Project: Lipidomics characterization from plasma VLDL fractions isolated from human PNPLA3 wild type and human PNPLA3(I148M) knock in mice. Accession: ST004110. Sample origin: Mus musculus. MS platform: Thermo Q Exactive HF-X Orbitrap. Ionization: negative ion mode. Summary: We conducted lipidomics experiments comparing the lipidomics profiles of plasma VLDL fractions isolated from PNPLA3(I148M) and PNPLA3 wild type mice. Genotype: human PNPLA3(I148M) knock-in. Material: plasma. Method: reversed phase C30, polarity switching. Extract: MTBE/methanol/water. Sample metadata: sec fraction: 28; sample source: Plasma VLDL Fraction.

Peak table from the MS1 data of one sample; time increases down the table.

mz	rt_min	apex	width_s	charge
345.1536	25.34	1.1e5	7	-
304.1264	25.34	1.0e5	7	-
227.9003	25.34	9.4e4	4	-
402.8852	25.34	9.3e4	6	-
398.1794	25.34	8.5e4	11	-
333.9384	25.34	8.1e4	5	-
300.1316	25.34	7.8e4	10	-
367.9071	25.36	3.4e5	6	-
415.1569	25.36	3.1e5	9	-
375.1641	25.36	3.0e5	7	-
299.1478	25.36	2.6e5	8	-
272.1370	25.36	2.2e5	7	-
229.9159	25.36	2.1e5	10	-
385.1847	25.36	1.7e5	4	-
356.1195	25.36	1.7e5	7	-
724.8740	25.36	1.6e5	6	-
435.8945	25.36	1.5e5	8	-
514.8935	25.36	1.5e5	5	-
200.9191	25.36	1.4e5	19	-
325.1635	25.36	1.3e5	4	-
439.1564	25.36	1.3e5	5	-
425.1410	25.36	1.3e5	7	-
507.8764	25.36	1.3e5	7	-
255.1099	25.36	1.2e5	7	-
311.1480	25.36	1.1e5	5	-
441.1359	25.36	1.1e5	11	-
401.1412	25.36	1.1e5	11	-
276.1315	25.36	9.8e4	5	-
288.1316	25.36	9.0e4	4	-
235.9331	25.36	8.4e4	7	-
208.0726	25.36	8.3e4	42	-
439.8890	25.37	2.4e5	6	-
332.9222	25.37	2.2e5	5	-
498.9169	25.37	2.2e5	5	-
264.9347	25.37	2.1e5	7	-
446.9064	25.37	1.8e5	10	-
468.8974	25.37	1.8e5	4	-
400.9099	25.37	1.6e5	7	-
295.0160	25.37	1.6e5	6	-
427.2064	25.37	1.5e5	4	-
333.1535	25.37	1.4e5	6	-
315.1428	25.37	1.4e5	11	-
379.1508	25.37	1.3e5	10	-
396.8916	25.37	1.2e5	6	-
386.1800	25.37	1.2e5	6	-
443.2015	25.37	1.2e5	4	-
301.1634	25.37	1.1e5	9	-
566.9042	25.37	1.1e5	5	-
383.1687	25.37	1.1e5	9	-
363.0039	25.37	1.1e5	6	-
582.8811	25.37	1.0e5	5	-
467.9483	25.37	1.0e5	20	-
370.1850	25.37	9.4e4	4	-
371.9016	25.39	3.4e5	6	-
378.9188	25.39	3.2e5	8	-
443.1515	25.39	2.7e5	10	-
430.9286	25.39	2.3e5	7	-
260.9164	25.39	2.1e5	8	-
327.1428	25.39	2.1e5	7	-
296.1355	25.39	2.0e5	5	-
328.9042	25.39	1.9e5	6	-
441.1723	25.39	1.5e5	8	-
475.8090	25.39	1.5e5	7	-
429.1726	25.39	1.4e5	9	-
487.2280	25.39	1.4e5	4	-
318.1421	25.39	1.3e5	9	-
369.1533	25.39	1.3e5	10	-
457.2173	25.39	1.2e5	7	-
276.9735	25.39	1.2e5	4	-
441.2223	25.39	1.2e5	4	-
416.1909	25.39	1.1e5	5	-
400.1955	25.39	1.1e5	6	-
401.1796	25.39	1.1e5	5	-
266.9103	25.39	1.0e5	11	-
471.2323	25.39	1.0e5	4	-
261.9142	25.39	1.0e5	9	-
301.1525	25.39	9.6e4	4	-
327.0931	25.39	9.1e4	7	-
315.1790	25.39	8.6e4	4	-
321.1319	25.39	8.6e4	4	-
361.1850	25.39	8.5e4	5	-
537.7700	25.39	8.1e4	4	-
262.9123	25.39	7.8e4	6	-
341.1583	25.40	1.9e5	9	-
411.1618	25.40	1.6e5	10	-
259.1051	25.40	1.4e5	10	-
373.1480	25.40	1.2e5	8	-
439.2067	25.40	1.1e5	6	-
484.1778	25.40	9.4e4	4	-
288.9368	25.41	2.1e5	8	-
387.1640	25.41	1.3e5	11	-
245.0893	25.41	1.1e5	9	-
355.1739	25.41	8.0e4	6	-
498.7853	25.43	3.6e5	5	-
511.7930	25.43	2.2e5	6	-
502.7804	25.43	2.1e5	6	-
420.8417	25.43	1.9e5	7	-
258.9166	25.43	1.3e5	7	-
272.9595	25.43	1.2e5	10	-
273.0847	25.43	1.1e5	9	-
539.7877	25.44	3.8e5	3	-
239.9495	25.44	3.8e5	5	-
557.8343	25.44	3.8e5	7	-
317.9658	25.44	3.7e5	3	-
232.9311	25.44	3.7e5	3	-
227.8943	25.44	3.5e5	3	-
390.8709	25.44	3.4e5	11	-
259.9362	25.44	3.3e5	4	-
471.9438	25.44	3.2e5	11	-
217.8653	25.44	2.6e5	3	-
250.9811	25.44	2.6e5	6	-
247.9832	25.44	2.5e5	3	-
229.9372	25.44	2.2e5	11	-
307.9374	25.44	2.0e5	3	-
306.1061	25.44	1.9e5	29	-
241.9464	25.44	1.6e5	3	-
222.8782	25.44	1.4e5	19	-
560.8767	25.44	1.3e5	11	-
288.1403	25.44	1.1e5	15	-
219.8785	25.44	1.0e5	3	-
235.0846	25.44	8.6e4	11	-
212.9107	25.46	2.3e5	9	-
301.8890	25.46	1.3e5	12	-
403.0932	25.50	7.8e4	9	-
303.8870	25.52	1.2e5	17	-
802.5616	25.53	1.8e5	4	-
249.0061	25.53	1.4e5	9	-
249.0421	25.55	3.6e5	9	-
303.9139	25.55	2.5e5	4	-
209.9265	25.55	9.9e4	11	-
227.8942	25.58	2.9e5	6	-
248.9049	25.58	2.8e5	9	-
350.8678	25.58	9.9e4	5	-
212.8816	25.58	8.0e4	6	-
301.1139	25.71	8.8e4	27	-
440.8895	25.72	1.6e5	25	-
233.1256	25.72	1.1e5	26	-
570.8473	25.72	7.8e4	17	-
225.8972	25.79	2.2e5	4	-
372.9018	25.79	1.8e5	24	-
203.0599	25.79	1.4e5	27	-
215.8683	25.79	1.2e5	4	-
434.8723	25.79	1.0e5	18	-
502.8601	25.79	8.2e4	23	-
249.0060	25.91	9.9e4	36	-
350.8580	25.95	3.2e5	6	-
390.8712	25.95	3.2e5	5	-
209.9266	25.95	2.5e5	5	-
249.0424	25.95	2.1e5	13	-
285.9091	25.95	2.0e5	8	-
239.9028	25.95	1.1e5	4	-
275.8798	25.95	9.6e4	7	-
248.9003	25.98	3.8e5	40	-
249.0499	26.03	1.9e5	10	-
232.9319	26.04	4.0e5	4	-
259.9363	26.04	3.5e5	4	-
248.9046	26.04	2.9e5	6	-
229.9373	26.04	2.7e5	6	-
745.6127	26.04	2.3e5	4	-
562.8746	26.04	1.7e5	4	-
249.0019	26.04	1.5e5	15	-
365.8843	26.04	1.4e5	10	-
248.9420	26.04	1.4e5	42	-
260.9162	26.04	1.3e5	7	-
322.8873	26.04	1.3e5	4	-
227.0284	26.04	1.2e5	10	-
248.9493	26.04	1.0e5	33	-
319.8898	26.04	9.3e4	13	-
246.8527	26.04	7.8e4	8	-
248.9451	26.06	9.6e4	21	-
248.8967	26.35	1.6e5	15	-
249.0019	26.36	7.9e4	19	-
200.9192	26.38	1.9e5	74	-
202.9180	26.39	1.7e5	58	-
248.9973	26.59	8.2e4	45	-
248.9047	26.67	1.6e5	11	-
249.0020	26.80	8.5e4	14	-
225.8972	26.83	1.7e5	9	-
215.8683	26.83	1.2e5	6	-
249.0425	26.89	1.7e5	13	-
362.8759	27.05	2.6e5	4	1
209.9266	27.05	2.3e5	5	-
248.8500	27.05	2.0e5	4	-
390.8716	27.05	1.6e5	4	-
285.9091	27.05	1.6e5	4	-
246.8526	27.05	1.6e5	4	-
250.8473	27.05	1.3e5	5	-
250.9812	27.05	1.3e5	3	-
273.0346	27.05	1.3e5	5	-
324.8691	27.05	1.2e5	4	-
256.8812	27.05	1.2e5	5	-
267.9195	27.05	9.1e4	11	-
214.8791	27.05	8.7e4	10	-
258.8782	27.05	8.3e4	12	-
248.9495	27.07	8.1e4	8	-
249.0429	27.16	2.5e5	14	-
248.9407	27.22	1.1e5	41	-
249.0018	27.22	7.9e4	4	-
248.8979	27.28	2.1e5	19	-
248.9493	27.30	8.9e4	9	-
248.9037	27.51	2.7e5	8	-
225.8972	27.57	4.0e5	6	-
215.8682	27.57	2.5e5	4	-
303.9140	27.57	1.5e5	11	-
209.9265	27.57	9.8e4	6	-
249.0023	27.57	8.4e4	6	-
248.9636	27.58	3.5e5	14	-
248.9495	27.61	8.6e4	16	-
249.0491	27.78	2.5e5	9	-
215.8683	27.78	1.4e5	5	-
390.8715	27.87	1.2e5	7	-
299.9191	27.87	9.4e4	7	-
215.8683	27.88	2.2e5	6	-
257.9394	27.88	2.0e5	5	-
225.8971	27.88	1.7e5	6	-
205.8393	27.88	1.7e5	4	-
207.8365	27.88	1.5e5	4	-
217.8654	27.88	1.4e5	6	-
232.9318	27.88	1.0e5	6	-
248.9037	27.94	2.8e5	16	-
248.9972	27.99	1.1e5	47	-
225.8973	28.08	1.1e5	4	-
209.9265	28.08	8.5e4	5	-
249.0499	28.18	2.7e5	6	-
248.9493	28.18	1.2e5	17	-
249.0022	28.20	1.3e5	14	-
224.9629	28.34	9.7e4	37	-
249.0440	28.41	3.7e5	15	-
248.9011	28.49	3.9e5	10	-
225.8972	28.49	2.3e5	6	-
215.8683	28.49	2.3e5	6	-
217.8652	28.49	1.3e5	9	-
352.8542	28.49	1.2e5	8	-
207.8367	28.49	9.6e4	7	-
303.9140	28.49	8.3e4	13	-
249.0491	28.52	3.1e5	10	-
257.9395	28.57	2.2e5	4	-
390.8720	28.57	8.0e4	4	-
248.9408	28.61	1.2e5	23	-
249.0423	28.64	3.3e5	11	-
249.0488	28.73	3.0e5	6	-
248.9538	28.73	1.8e5	7	-
248.8972	28.84	2.8e5	11	-
248.9051	28.91	2.1e5	7	-
